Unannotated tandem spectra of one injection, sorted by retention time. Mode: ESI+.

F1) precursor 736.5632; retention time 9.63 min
95.054 6
105.039 6
109.071 6
119.057 7
149.106 7
182.037 25
184.052 47
203.160 11
269.212 8
307.290 9
352.253 13
353.255 9
361.265 100
362.268 32
374.296 8
376.293 25
377.298 7
432.322 16
476.276 15
477.280 26
478.277 10
609.501 5
611.540 6
613.549 6
733.528 52
733.595 9
734.526 24
736.558 21

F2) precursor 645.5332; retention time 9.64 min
95.053 5
121.073 4
126.003 5
135.089 5
262.239 28
263.242 6
264.254 89
265.257 16
280.250 44
281.254 8
339.184 4
343.215 4
500.479 39
501.484 14
502.496 96
503.498 36
504.503 7
518.491 39
519.493 15
520.505 100
521.509 42
522.513 6
627.519 5
642.474 5
643.440 13
643.484 9

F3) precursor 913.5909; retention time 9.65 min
104.076 7
132.076 3
184.052 8
305.968 5
313.260 5
353.255 5
371.248 4
445.288 8
446.291 4
517.273 6
579.283 4
595.430 4
657.353 4
659.362 8
660.361 3
671.303 2
683.525 46
684.526 55
685.530 14
686.529 3
747.506 3
909.544 6
910.548 12
910.718 47
911.554 8
911.631 5
911.724 35
913.591 100

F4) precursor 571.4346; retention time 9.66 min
93.038 10
121.072 12
133.074 10
135.056 12
147.091 8
149.108 8
161.070 9
161.113 9
163.051 10
165.065 8
171.094 15
187.090 9
195.095 11
213.112 9
223.134 13
251.165 11
269.176 11
279.160 13
284.281 8
297.172 14
299.185 8
313.164 18
315.183 21
317.197 12
471.334 10
569.417 68
569.487 48
571.434 100

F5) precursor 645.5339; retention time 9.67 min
121.073 4
256.249 5
262.239 17
263.243 4
264.254 82
265.258 16
280.251 34
281.253 8
339.184 4
343.215 10
500.479 24
501.483 10
502.496 90
503.500 40
504.505 6
518.490 23
519.494 9
520.506 100
521.510 38
522.514 7
627.525 6
643.439 8
643.487 7

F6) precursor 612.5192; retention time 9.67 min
84.994 21
95.052 2
107.055 3
123.090 3
144.076 4
167.121 2
177.141 6
195.154 6
239.220 5
257.237 3
269.162 3
297.194 24
298.195 5
299.197 2
327.188 3
338.175 3
355.179 25
356.183 5
356.271 2
357.195 6
359.212 4
609.342 3
609.420 14
609.671 2
610.339 3
610.422 8
610.505 4
612.519 100

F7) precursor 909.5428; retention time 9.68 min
104.077 5
353.259 4
371.249 7
445.286 11
446.292 4
579.278 6
671.307 8
683.523 100
684.526 46
685.532 13
909.544 25

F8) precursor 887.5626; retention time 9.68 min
179.121 7
184.054 7
190.981 6
303.255 9
313.265 17
331.253 87
332.258 21
405.291 12
423.304 7
424.307 6
437.189 10
531.234 5
539.288 6
591.263 10
608.263 5
609.273 12
610.277 7
661.543 100
662.544 43
663.549 10
701.608 5
759.535 11
818.606 10
819.604 9
884.688 8
885.574 6
885.694 8
887.564 85

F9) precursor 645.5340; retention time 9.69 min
121.073 4
126.003 4
256.249 6
262.239 14
264.255 84
265.257 15
280.250 38
281.253 8
339.182 6
343.215 9
500.479 18
501.482 7
502.495 99
503.498 38
504.502 7
518.490 20
519.493 7
520.506 100
521.510 35
522.513 8
627.525 4
642.478 5
643.439 7
643.487 9

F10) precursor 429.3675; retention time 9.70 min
137.069 6
149.072 17
163.090 17
165.068 100
166.071 11
175.088 4
177.070 13
187.093 4
191.087 13
205.103 16
219.121 6
429.366 17

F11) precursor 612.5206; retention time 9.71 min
84.995 18
95.053 3
177.141 7
188.024 13
195.156 8
239.223 5
257.233 4
269.162 4
283.154 5
297.195 18
298.196 5
337.171 5
338.173 5
353.164 5
355.179 80
356.183 13
357.195 6
359.216 4
577.387 6
591.403 5
609.348 3
609.420 16
610.427 10
612.519 100

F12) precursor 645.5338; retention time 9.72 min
121.073 5
135.091 6
256.249 4
262.238 12
264.254 86
265.258 17
280.251 37
281.255 8
500.479 14
501.485 7
502.496 100
503.499 37
504.504 7
518.489 16
519.492 5
520.507 99
521.509 41
522.514 7
627.523 4
642.476 7
643.444 13
643.487 10

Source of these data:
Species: Lobophytum sp.
MS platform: maXis
Material: soft coral extract
Study: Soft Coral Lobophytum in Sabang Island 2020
